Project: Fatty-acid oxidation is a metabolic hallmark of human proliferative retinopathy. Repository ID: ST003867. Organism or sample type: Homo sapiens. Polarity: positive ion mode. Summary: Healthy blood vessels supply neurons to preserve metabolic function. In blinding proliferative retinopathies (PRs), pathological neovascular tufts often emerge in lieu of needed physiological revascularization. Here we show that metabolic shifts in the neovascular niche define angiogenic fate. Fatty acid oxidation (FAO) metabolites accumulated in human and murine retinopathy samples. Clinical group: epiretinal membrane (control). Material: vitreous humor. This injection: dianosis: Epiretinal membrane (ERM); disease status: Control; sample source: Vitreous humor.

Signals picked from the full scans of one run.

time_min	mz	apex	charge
8.89	88.953	1.1e5	-
8.89	112.978	5.6e4	-
8.89	123.049	5.1e4	-
8.89	170.958	4.9e4	-
8.89	162.076	4.8e4	-
8.90	282.905	5.4e5	1
8.90	129.979	5.0e5	1
8.90	193.974	2.0e5	-
8.90	102.970	8.0e4	-
8.90	480.850	4.6e4	-
8.90	218.910	4.5e4	-
8.90	218.984	1.6e5	-
8.90	169.009	8.1e4	-
8.90	169.017	6.4e4	-
8.90	462.845	4.8e4	-
8.90	147.990	4.6e4	-
8.91	149.023	6.9e5	-
8.91	177.958	1.7e5	-
8.91	412.863	8.8e4	-
8.92	123.092	4.5e5	-
8.92	323.932	1.5e5	-
8.93	167.009	7.3e4	-
8.93	185.117	4.7e4	-
8.94	102.034	8.5e5	-
8.94	146.118	7.3e5	1
8.94	146.980	5.4e5	-
8.95	350.893	2.7e5	-
8.95	176.011	7.8e4	-
8.96	160.037	7.4e4	-
8.96	141.066	2.8e5	-
8.96	101.107	6.8e4	-
8.96	111.080	5.6e4	-
8.97	123.092	8.7e5	1
8.97	248.149	1.6e5	1
8.98	83.060	5.3e5	-
8.98	165.114	5.8e4	-
8.99	146.980	5.7e5	1
8.99	214.084	1.0e5	-
8.99	77.038	5.2e4	-
8.99	123.964	5.1e4	-
